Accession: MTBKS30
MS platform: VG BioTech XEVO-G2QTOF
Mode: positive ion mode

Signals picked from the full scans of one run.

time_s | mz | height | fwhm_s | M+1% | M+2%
678 | 354.405 | 5.6e2 | 1 | - | -
678 | 235.178 | 4.2e2 | 2 | - | -
678 | 124.086 | 5.4e2 | 1 | - | -
678 | 271.273 | 3.8e2 | 3 | - | -
678 | 385.348 | 3.7e2 | 1 | - | -
679 | 153.138 | 7.2e2 | 8 | - | -
679 | 245.116 | 6.7e2 | 5 | - | -
679 | 339.335 | 4.4e2 | 1 | - | -
679 | 423.306 | 4.2e2 | 1 | - | -
679 | 354.407 | 4.7e2 | 3 | - | -
679 | 649.130 | 6.1e2 | 1 | 55 | -
679 | 651.119 | 4.3e2 | 2 | - | -
680 | 142.098 | 4.4e2 | 2 | - | -
680 | 628.195 | 4.3e2 | 2 | 48 | -
680 | 146.980 | 8.6e2 | 7 | - | -
680 | 649.125 | 7.7e2 | 2 | 47 | -
680 | 384.341 | 6.1e2 | 1 | - | -
680 | 251.183 | 4.5e2 | 1 | - | -
681 | 171.149 | 6.1e2 | 4 | - | -
681 | 171.146 | 6.3e2 | 1 | - | -
681 | 124.087 | 5.5e2 | 1 | - | -
681 | 335.199 | 3.8e2 | 4 | - | -
681 | 240.157 | 3.6e2 | 1 | - | -
681 | 422.302 | 7.3e2 | 2 | 33 | -
681 | 367.185 | 3.6e2 | 1 | - | -
682 | 104.107 | 6.9e2 | 8 | - | -
682 | 349.175 | 4.0e2 | 2 | - | -
682 | 335.193 | 3.7e2 | 1 | - | -
682 | 142.096 | 4.5e2 | 1 | - | -
682 | 236.143 | 6.9e2 | 5 | 18 | -
682 | 235.180 | 4.1e2 | 5 | - | -
682 | 236.960 | 3.8e2 | 1 | - | -
682 | 79.021 | 4.7e2 | 4 | - | -
682 | 234.963 | 4.3e2 | 3 | - | -
683 | 354.411 | 6.0e2 | 2 | - | -
683 | 289.139 | 3.6e2 | 2 | - | -
683 | 234.965 | 3.9e2 | 2 | - | -
683 | 422.309 | 4.2e2 | 1 | - | -
683 | 236.965 | 3.7e2 | 2 | - | -
683 | 236.145 | 4.1e2 | 3 | - | -
684 | 339.348 | 4.6e2 | 2 | - | -
684 | 349.178 | 4.0e2 | 3 | - | -
684 | 171.146 | 6.7e2 | 1 | - | -
684 | 234.962 | 3.7e2 | 1 | - | -
684 | 254.154 | 4.5e2 | 1 | - | -
685 | 130.158 | 7.8e2 | 6 | - | -
685 | 645.247 | 4.2e2 | 2 | - | -
685 | 608.297 | 7.0e2 | 1 | 31 | -
685 | 606.281 | 3.6e2 | 3 | - | -
685 | 245.115 | 9.3e2 | 7 | - | -
685 | 354.409 | 4.9e2 | 2 | - | -
687 | 124.086 | 5.4e2 | 4 | - | -
687 | 339.348 | 3.8e2 | 2 | - | -
687 | 104.107 | 6.8e2 | 7 | - | -
688 | 254.154 | 4.9e2 | 3 | - | -
688 | 310.309 | 8.3e2 | 2 | 25 | -
689 | 354.410 | 5.8e2 | 0 | - | -
689 | 335.200 | 4.0e2 | 3 | - | -
689 | 289.141 | 7.6e2 | 4 | - | -
689 | 284.295 | 6.8e2 | 3 | - | -
689 | 430.237 | 4.3e2 | 1 | - | -
689 | 79.022 | 3.7e2 | 1 | - | -
689 | 167.035 | 4.5e2 | 1 | - | -
690 | 354.412 | 5.6e2 | 1 | - | -
690 | 279.158 | 7.9e2 | 3 | 15 | -
690 | 167.033 | 7.0e2 | 2 | - | -
690 | 236.143 | 5.5e2 | 8 | - | -
690 | 182.188 | 4.4e2 | 1 | - | -
691 | 171.150 | 4.7e2 | 2 | - | -
691 | 436.341 | 5.3e2 | 2 | 34 | -
691 | 338.343 | 7.5e2 | 7 | - | -
691 | 349.177 | 5.3e2 | 1 | - | -
691 | 242.282 | 4.3e2 | 1 | - | -
691 | 409.267 | 4.2e2 | 2 | - | -
692 | 104.110 | 3.7e2 | 0 | - | -
692 | 898.593 | 5.3e2 | 2 | - | -
692 | 409.274 | 4.7e2 | 1 | - | -
692 | 853.581 | 9.9e2 | 1 | - | -
692 | 431.243 | 4.6e2 | 1 | - | -
692 | 811.553 | 4.5e2 | 1 | - | -
692 | 897.591 | 8.2e2 | 3 | - | -
692 | 392.282 | 7.0e2 | 1 | - | -
692 | 809.560 | 1.1e3 | 2 | - | -
692 | 767.515 | 5.3e2 | 0 | - | -
692 | 354.412 | 4.9e2 | 2 | - | -
693 | 810.531 | 7.0e2 | 1 | - | -
693 | 365.167 | 4.1e2 | 2 | - | -
693 | 897.563 | 4.4e2 | 1 | - | -
693 | 723.147 | 4.0e2 | 1 | - | -
693 | 633.443 | 6.1e2 | 1 | - | -
693 | 700.562 | 6.1e2 | 1 | - | -
693 | 941.617 | 4.2e2 | 1 | - | -
694 | 853.552 | 9.5e2 | 1 | - | -
694 | 700.552 | 5.7e2 | 1 | - | -
694 | 678.479 | 5.0e2 | 1 | - | -
694 | 723.486 | 4.4e2 | 1 | - | -
694 | 897.576 | 5.5e2 | 1 | - | -
694 | 744.572 | 4.2e2 | 4 | - | -
694 | 723.145 | 4.6e2 | 1 | - | -
694 | 897.612 | 3.7e2 | 1 | - | -
694 | 236.146 | 4.9e2 | 1 | - | -
694 | 725.136 | 3.9e2 | 1 | - | -
694 | 429.252 | 8.2e2 | 1 | - | -
694 | 245.115 | 9.5e2 | 6 | 13 | -
694 | 744.586 | 5.2e2 | 4 | - | -
694 | 656.550 | 4.3e2 | 1 | - | -
694 | 171.149 | 4.1e2 | 1 | - | -
695 | 590.417 | 5.5e2 | 1 | - | -
695 | 281.296 | 5.0e2 | 1 | - | -
695 | 612.498 | 4.8e2 | 1 | - | -
695 | 568.469 | 4.9e2 | 1 | - | -
695 | 568.491 | 3.7e2 | 1 | - | -
695 | 612.504 | 9.3e2 | 4 | - | -
695 | 656.530 | 7.6e2 | 3 | - | -
695 | 391.277 | 6.7e2 | 1 | - | -
695 | 854.570 | 7.4e2 | 4 | - | -
695 | 810.561 | 6.6e2 | 2 | - | -
695 | 679.444 | 3.9e2 | 2 | 58 | -
695 | 657.546 | 3.7e2 | 2 | - | -
695 | 723.480 | 5.0e2 | 1 | - | -
695 | 501.344 | 4.0e2 | 1 | - | -
695 | 811.538 | 5.9e2 | 3 | - | -
695 | 634.427 | 8.2e2 | 1 | - | -
695 | 854.587 | 3.7e2 | 1 | - | -
695 | 898.608 | 3.7e2 | 1 | - | -
696 | 242.285 | 3.7e2 | 2 | - | -
696 | 810.535 | 9.2e2 | 1 | - | -
696 | 568.481 | 6.7e2 | 2 | 48 | -
696 | 335.199 | 4.2e2 | 2 | - | -
696 | 634.449 | 9.9e2 | 1 | - | -
696 | 254.154 | 4.3e2 | 2 | - | -
696 | 289.137 | 3.7e2 | 1 | - | -
696 | 524.456 | 5.1e2 | 1 | - | -
696 | 429.247 | 5.0e2 | 2 | - | -
696 | 767.531 | 4.4e2 | 1 | - | -
696 | 124.086 | 6.2e2 | 12 | - | -
696 | 354.408 | 6.0e2 | 1 | - | -
696 | 853.596 | 4.6e2 | 1 | - | -
696 | 679.467 | 5.5e2 | 2 | - | -
696 | 245.118 | 1.0e3 | 1 | - | -
696 | 700.561 | 7.1e2 | 3 | - | -
696 | 897.596 | 5.7e2 | 3 | - | -
697 | 590.414 | 7.6e2 | 4 | - | -
697 | 568.471 | 5.5e2 | 2 | - | -
697 | 391.288 | 5.1e2 | 1 | - | -
697 | 524.450 | 5.4e2 | 2 | - | -
697 | 723.502 | 4.4e2 | 2 | - | -
697 | 568.491 | 4.1e2 | 2 | - | -
697 | 810.547 | 9.1e2 | 1 | - | -
697 | 809.516 | 7.8e2 | 1 | - | -
697 | 502.358 | 5.6e2 | 2 | - | -
697 | 744.588 | 4.7e2 | 3 | 40 | -
697 | 635.427 | 3.7e2 | 3 | - | -
697 | 413.305 | 6.8e2 | 1 | - | -
697 | 656.522 | 4.6e2 | 2 | - | -
697 | 723.488 | 5.4e2 | 3 | - | -
697 | 354.413 | 5.2e2 | 1 | - | -
698 | 546.389 | 8.2e2 | 2 | - | -
698 | 635.442 | 4.3e2 | 2 | - | -
698 | 338.344 | 4.2e2 | 2 | - | -
698 | 480.421 | 3.8e2 | 2 | - | -
698 | 854.560 | 5.9e2 | 4 | - | -
698 | 810.542 | 8.5e2 | 2 | - | -
698 | 546.381 | 5.3e2 | 2 | 38 | -
698 | 236.142 | 3.7e2 | 1 | - | -
698 | 679.456 | 5.0e2 | 1 | - | -
698 | 254.154 | 4.3e2 | 2 | - | -
698 | 809.519 | 1.0e3 | 1 | - | -
699 | 545.396 | 8.4e2 | 1 | - | -
699 | 413.301 | 7.5e2 | 1 | - | -
699 | 723.484 | 4.2e2 | 1 | - | -
699 | 634.440 | 9.2e2 | 1 | - | -
699 | 289.139 | 7.3e2 | 2 | 17 | -
699 | 171.149 | 5.8e2 | 4 | - | -
699 | 182.190 | 4.1e2 | 3 | - | -
699 | 104.105 | 4.8e2 | 0 | - | -
699 | 353.206 | 3.6e2 | 1 | - | -
699 | 254.155 | 4.0e2 | 1 | - | -
699 | 853.572 | 8.4e2 | 1 | - | -
699 | 722.473 | 4.3e2 | 1 | - | -
699 | 897.582 | 4.0e2 | 1 | - | -
699 | 634.418 | 3.8e2 | 0 | - | -
700 | 765.534 | 6.3e2 | 1 | - | -
700 | 700.573 | 4.5e2 | 1 | - | -
700 | 367.185 | 4.4e2 | 1 | - | -
700 | 854.571 | 3.9e2 | 1 | - | -
700 | 612.507 | 4.8e2 | 1 | - | -
700 | 590.402 | 3.7e2 | 1 | - | -
700 | 766.529 | 5.3e2 | 1 | - | -
700 | 853.582 | 4.5e2 | 2 | - | -
700 | 590.412 | 4.4e2 | 0 | - | -
700 | 656.531 | 4.3e2 | 1 | - | -
701 | 545.375 | 7.3e2 | 2 | - | -
701 | 236.143 | 4.6e2 | 3 | 27 | -
701 | 634.450 | 4.7e2 | 1 | - | -
701 | 810.534 | 6.1e2 | 2 | - | -
701 | 245.116 | 1.1e3 | 1 | - | -
701 | 289.144 | 7.6e2 | 1 | - | -
701 | 236.963 | 3.6e2 | 1 | - | -
701 | 722.497 | 8.1e2 | 1 | - | -
701 | 765.523 | 8.0e2 | 1 | - | -
702 | 349.178 | 7.0e2 | 2 | - | -
702 | 545.392 | 3.8e2 | 1 | - | -
702 | 678.475 | 3.7e2 | 1 | - | -
702 | 457.270 | 6.6e2 | 1 | - | -
702 | 335.199 | 4.5e2 | 2 | - | -
702 | 419.322 | 4.2e2 | 1 | - | -
702 | 809.524 | 5.9e2 | 2 | - | -
702 | 289.141 | 5.7e2 | 3 | - | -
702 | 545.383 | 6.4e2 | 1 | - | -
702 | 236.140 | 3.6e2 | 1 | - | -
703 | 809.551 | 6.1e2 | 1 | - | -
703 | 171.150 | 4.9e2 | 3 | - | -
703 | 365.167 | 4.4e2 | 1 | - | -
703 | 363.155 | 3.8e2 | 1 | - | -
703 | 545.395 | 3.6e2 | 1 | - | -
703 | 501.357 | 4.9e2 | 2 | - | -
703 | 677.457 | 9.3e2 | 2 | - | -
703 | 419.315 | 7.2e2 | 5 | 30 | -
703 | 171.147 | 6.0e2 | 1 | - | -
703 | 365.174 | 4.5e2 | 2 | - | -
703 | 656.527 | 3.9e2 | 1 | - | -
703 | 236.144 | 6.8e2 | 1 | - | -
703 | 351.191 | 5.6e2 | 2 | - | -
704 | 765.531 | 4.7e2 | 1 | - | -
704 | 589.410 | 7.3e2 | 2 | - | -
704 | 721.487 | 1.1e3 | 2 | - | -
704 | 633.446 | 4.4e2 | 1 | - | -
704 | 242.282 | 4.0e2 | 1 | - | -
704 | 457.272 | 8.2e2 | 4 | - | -
704 | 104.107 | 5.5e2 | 5 | - | -
704 | 365.169 | 4.3e2 | 1 | - | -
704 | 809.544 | 5.8e2 | 1 | - | -
705 | 353.205 | 3.9e2 | 4 | - | -
705 | 351.190 | 6.9e2 | 1 | - | -
705 | 353.211 | 3.7e2 | 3 | - | -
705 | 153.139 | 7.0e2 | 4 | - | -
705 | 721.478 | 6.5e2 | 1 | - | -
705 | 765.492 | 3.7e2 | 1 | - | -
706 | 367.187 | 5.8e2 | 7 | - | -
706 | 171.152 | 4.7e2 | 1 | - | -
706 | 254.154 | 4.5e2 | 2 | - | -
706 | 677.457 | 6.0e2 | 1 | - | -
706 | 677.471 | 5.0e2 | 2 | - | -
706 | 721.497 | 4.8e2 | 0 | - | -
706 | 289.139 | 8.0e2 | 1 | - | -
706 | 637.412 | 5.9e2 | 1 | - | -
707 | 365.170 | 4.5e2 | 1 | - | -
707 | 171.151 | 4.4e2 | 1 | - | -
707 | 721.504 | 4.7e2 | 1 | - | -
707 | 399.195 | 3.8e2 | 1 | - | -
707 | 349.184 | 5.8e2 | 1 | - | -
707 | 633.434 | 3.9e2 | 1 | - | -
707 | 419.310 | 3.6e2 | 1 | - | -
707 | 236.962 | 3.9e2 | 4 | - | -
708 | 637.409 | 7.9e2 | 3 | - | -
708 | 354.416 | 4.3e2 | 1 | - | -
708 | 419.315 | 4.6e2 | 2 | - | -
708 | 254.154 | 4.5e2 | 1 | - | -
708 | 235.181 | 3.7e2 | 1 | - | -
709 | 289.143 | 5.0e2 | 1 | - | -
709 | 354.405 | 4.7e2 | 1 | - | -
709 | 349.177 | 7.3e2 | 6 | - | -
709 | 637.394 | 6.3e2 | 1 | - | -
709 | 367.189 | 4.5e2 | 2 | - | -
710 | 351.192 | 5.1e2 | 2 | - | -
710 | 381.172 | 3.6e2 | 1 | - | -
710 | 289.141 | 9.2e2 | 5 | - | -
710 | 354.410 | 6.2e2 | 1 | - | -
710 | 335.204 | 3.6e2 | 2 | - | -
711 | 254.156 | 4.8e2 | 1 | - | -
711 | 236.142 | 4.5e2 | 2 | - | -
711 | 335.198 | 5.8e2 | 8 | - | -
712 | 367.191 | 3.6e2 | 1 | - | -
712 | 236.145 | 4.3e2 | 1 | - | -
713 | 354.410 | 6.4e2 | 5 | - | -
713 | 254.153 | 4.3e2 | 1 | - | -
713 | 367.185 | 4.1e2 | 3 | - | -
714 | 363.153 | 3.7e2 | 1 | - | -
714 | 637.404 | 4.7e2 | 2 | - | -
715 | 349.177 | 5.9e2 | 6 | - | -
715 | 234.964 | 3.8e2 | 2 | - | -
715 | 349.181 | 4.0e2 | 1 | - | -
715 | 340.347 | 4.2e2 | 1 | - | -
715 | 381.168 | 5.7e2 | 1 | - | -
716 | 171.150 | 6.6e2 | 2 | - | -
716 | 335.197 | 4.6e2 | 2 | - | -
716 | 233.077 | 3.8e2 | 1 | - | -
716 | 367.190 | 5.0e2 | 2 | - | -
716 | 365.169 | 4.7e2 | 3 | - | -
716 | 124.086 | 5.0e2 | 3 | - | -
718 | 236.142 | 6.8e2 | 6 | - | -
718 | 234.964 | 4.3e2 | 4 | - | -
718 | 363.156 | 3.9e2 | 3 | - | -
718 | 837.563 | 1.0e3 | 1 | - | -
718 | 171.145 | 4.0e2 | 2 | - | -
719 | 793.536 | 7.5e2 | 2 | - | -
719 | 367.184 | 4.2e2 | 2 | - | -
719 | 705.480 | 3.7e2 | 0 | 54 | -
719 | 838.579 | 6.1e2 | 4 | - | -
719 | 794.557 | 5.5e2 | 1 | - | -
719 | 289.139 | 7.1e2 | 4 | - | -
719 | 351.193 | 4.6e2 | 4 | - | -
719 | 236.141 | 4.6e2 | 1 | - | -
719 | 882.616 | 4.2e2 | 1 | - | -
719 | 794.544 | 5.3e2 | 3 | - | -
719 | 349.180 | 5.8e2 | 4 | - | -
720 | 706.489 | 3.8e2 | 1 | - | -
720 | 661.482 | 5.4e2 | 2 | - | -
721 | 881.596 | 7.8e2 | 4 | - | -
721 | 121.065 | 3.9e2 | 1 | - | -
721 | 661.456 | 6.7e2 | 1 | - | -
721 | 750.519 | 5.7e2 | 3 | 54 | -
721 | 171.149 | 4.5e2 | 1 | - | -
721 | 706.497 | 5.2e2 | 2 | 64 | -
721 | 351.199 | 4.1e2 | 1 | - | -
721 | 728.596 | 3.8e2 | 3 | - | -
721 | 245.114 | 1.1e3 | 2 | - | -
721 | 338.339 | 4.6e2 | 1 | - | -
721 | 684.561 | 4.5e2 | 3 | - | -
721 | 838.591 | 4.1e2 | 2 | 45 | -
721 | 640.535 | 3.9e2 | 2 | - | -
722 | 881.612 | 5.1e2 | 2 | - | -
722 | 236.144 | 4.5e2 | 1 | - | -
722 | 289.148 | 4.1e2 | 1 | - | -
722 | 245.116 | 1.1e3 | 3 | - | -
722 | 661.465 | 9.9e2 | 2 | - | -
722 | 640.536 | 5.2e2 | 3 | - | -
722 | 596.512 | 3.8e2 | 3 | - | -
722 | 662.473 | 6.3e2 | 1 | - | -
722 | 338.343 | 4.4e2 | 2 | - | -
723 | 335.197 | 5.6e2 | 4 | - | -
723 | 351.192 | 3.8e2 | 1 | - | -
723 | 728.588 | 3.6e2 | 2 | 44 | -
723 | 254.151 | 4.5e2 | 1 | - | -
723 | 684.555 | 3.7e2 | 2 | - | -
723 | 881.595 | 6.7e2 | 3 | - | -
723 | 234.965 | 3.9e2 | 3 | - | -
723 | 838.577 | 4.7e2 | 3 | 56 | -
723 | 617.441 | 7.9e2 | 4 | - | -
723 | 794.561 | 4.6e2 | 1 | - | -
723 | 124.086 | 5.3e2 | 1 | - | -
723 | 529.384 | 4.8e2 | 4 | 33 | 23
723 | 236.963 | 4.4e2 | 3 | - | -
723 | 837.577 | 9.6e2 | 3 | - | -
723 | 837.561 | 8.3e2 | 2 | - | -
723 | 573.418 | 7.4e2 | 3 | 35 | -
723 | 794.545 | 3.9e2 | 1 | 58 | 15
723 | 662.480 | 3.8e2 | 1 | - | -
724 | 242.284 | 4.0e2 | 2 | - | -
724 | 349.174 | 3.9e2 | 1 | - | -
724 | 236.142 | 5.6e2 | 2 | - | -
724 | 351.195 | 4.0e2 | 2 | - | -
724 | 684.568 | 4.1e2 | 3 | - | -
724 | 618.445 | 3.9e2 | 2 | - | -
724 | 254.156 | 3.6e2 | 1 | - | -
724 | 750.530 | 5.8e2 | 2 | - | -
724 | 354.409 | 5.8e2 | 6 | - | -
724 | 441.340 | 3.7e2 | 1 | - | -
725 | 338.340 | 3.9e2 | 2 | - | -
725 | 365.170 | 3.9e2 | 2 | - | -
725 | 705.505 | 5.9e2 | 1 | - | -
725 | 485.360 | 5.0e2 | 1 | - | -
725 | 335.198 | 5.3e2 | 3 | 15 | -
725 | 234.966 | 3.8e2 | 2 | - | -
725 | 529.393 | 5.3e2 | 1 | - | -
725 | 171.149 | 5.6e2 | 3 | - | -
726 | 617.436 | 6.4e2 | 1 | - | -
726 | 485.365 | 4.5e2 | 1 | - | -
726 | 242.286 | 3.6e2 | 1 | - | -
726 | 289.140 | 7.2e2 | 2 | - | -
726 | 794.557 | 4.0e2 | 1 | 38 | -
726 | 236.964 | 4.8e2 | 2 | - | -
726 | 617.445 | 5.5e2 | 1 | 40 | -
726 | 837.588 | 4.6e2 | 1 | - | -
726 | 573.415 | 4.8e2 | 1 | - | -
727 | 349.172 | 3.6e2 | 1 | - | -
727 | 351.192 | 5.0e2 | 3 | - | -
727 | 234.967 | 4.0e2 | 1 | - | -
727 | 837.568 | 4.6e2 | 1 | 42 | -
727 | 354.414 | 6.4e2 | 1 | - | -
727 | 236.146 | 5.6e2 | 1 | - | -
727 | 485.358 | 4.4e2 | 2 | - | -
727 | 793.553 | 3.7e2 | 1 | 81 | -
727 | 617.430 | 3.9e2 | 1 | - | -
727 | 749.520 | 5.1e2 | 0 | - | -
728 | 485.369 | 3.8e2 | 1 | - | -
728 | 427.377 | 9.2e2 | 3 | 30 | -
728 | 705.504 | 4.3e2 | 1 | - | -
728 | 130.159 | 6.7e2 | 4 | - | -
728 | 236.146 | 4.8e2 | 1 | - | -
728 | 705.490 | 4.0e2 | 1 | - | -
729 | 335.194 | 4.8e2 | 1 | - | -
729 | 124.087 | 6.2e2 | 3 | - | -
729 | 236.141 | 4.2e2 | 1 | - | -
729 | 153.142 | 4.5e2 | 1 | - | -
729 | 234.963 | 4.4e2 | 3 | - | -
729 | 236.966 | 4.8e2 | 1 | - | -
729 | 338.342 | 3.8e2 | 2 | - | -
729 | 236.961 | 4.2e2 | 4 | - | -
